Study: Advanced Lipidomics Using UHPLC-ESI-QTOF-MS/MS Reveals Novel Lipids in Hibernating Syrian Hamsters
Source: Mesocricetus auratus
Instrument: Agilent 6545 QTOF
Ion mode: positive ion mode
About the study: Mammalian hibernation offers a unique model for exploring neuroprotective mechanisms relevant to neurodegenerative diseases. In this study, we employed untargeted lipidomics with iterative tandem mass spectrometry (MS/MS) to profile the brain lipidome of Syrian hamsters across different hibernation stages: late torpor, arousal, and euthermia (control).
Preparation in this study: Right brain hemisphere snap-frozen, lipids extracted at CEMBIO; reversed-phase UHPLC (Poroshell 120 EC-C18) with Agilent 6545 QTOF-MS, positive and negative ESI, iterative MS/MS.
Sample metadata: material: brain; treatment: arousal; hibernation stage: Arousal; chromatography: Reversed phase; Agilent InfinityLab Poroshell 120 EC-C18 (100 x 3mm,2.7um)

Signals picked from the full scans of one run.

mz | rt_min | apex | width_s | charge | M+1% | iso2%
110.071 | 1.19 | 8.1e3 | 39 | 1 | 9 | -
194.118 | 1.24 | 7.9e3 | 211 | - | - | -
343.296 | 1.25 | 1.0e4 | 4 | 1 | 19 | -
148.097 | 1.27 | 7.2e3 | 207 | - | - | -
224.128 | 1.35 | 6.9e4 | 209 | - | - | -
227.175 | 1.37 | 9.1e3 | 207 | - | - | -
301.285 | 1.39 | 1.3e4 | 5 | 1 | 21 | -
223.116 | 1.39 | 5.4e3 | 191 | - | - | -
244.263 | 1.50 | 1.4e4 | 6 | 1 | 18 | -
222.112 | 1.59 | 3.6e4 | 209 | - | - | -
468.389 | 1.59 | 5.9e3 | 5 | 1 | 27 | -
512.415 | 1.59 | 5.6e3 | 5 | 1 | 22 | -
149.023 | 1.62 | 5.6e3 | 6 | 1 | 11 | -
372.310 | 1.65 | 7.8e3 | 5 | 1 | 27 | -
304.286 | 1.67 | 1.6e4 | 4 | - | - | -
570.282 | 1.67 | 8.8e3 | 5 | 1 | 35 | 7
118.087 | 1.75 | 4.4e5 | 211 | - | - | -
225.131 | 1.75 | 9.9e3 | 209 | - | - | -
431.348 | 1.75 | 7.5e3 | 8 | 1 | 29 | 7
428.384 | 1.79 | 4.8e3 | 15 | - | - | -
340.259 | 1.89 | 1.3e4 | 335 | - | - | -
494.324 | 1.97 | 1.2e4 | 8 | 1 | 26 | 6
568.339 | 1.97 | 6.2e3 | 5 | 1 | 32 | -
453.343 | 1.99 | 7.1e3 | 314 | - | - | -
544.340 | 2.02 | 9.7e3 | 5 | 1 | 27 | 5
448.342 | 2.04 | 5.6e3 | 4 | 1 | 32 | 7
526.293 | 2.05 | 1.4e4 | 5 | 1 | 30 | -
288.290 | 2.10 | 1.3e5 | 5 | 1 | 17 | 2
568.340 | 2.10 | 4.0e4 | 5 | 1 | 29 | 7
502.292 | 2.12 | 1.1e4 | 5 | 1 | 30 | -
526.293 | 2.19 | 1.0e5 | 5 | 1 | 25 | 5
544.340 | 2.19 | 5.3e4 | 5 | 1 | 26 | 6
548.274 | 2.19 | 1.5e4 | 5 | 1 | 28 | 6
570.256 | 2.19 | 6.4e3 | 5 | 1 | 29 | -
426.369 | 2.22 | 5.6e3 | 6 | 1 | 26 | -
520.339 | 2.24 | 1.3e4 | 5 | 1 | 29 | 7
502.293 | 2.27 | 7.3e4 | 4 | 1 | 25 | 5
524.277 | 2.27 | 1.1e4 | 4 | - | - | -
546.257 | 2.27 | 6.2e3 | 4 | 1 | 25 | -
128.107 | 2.35 | 6.8e3 | 515 | - | - | -
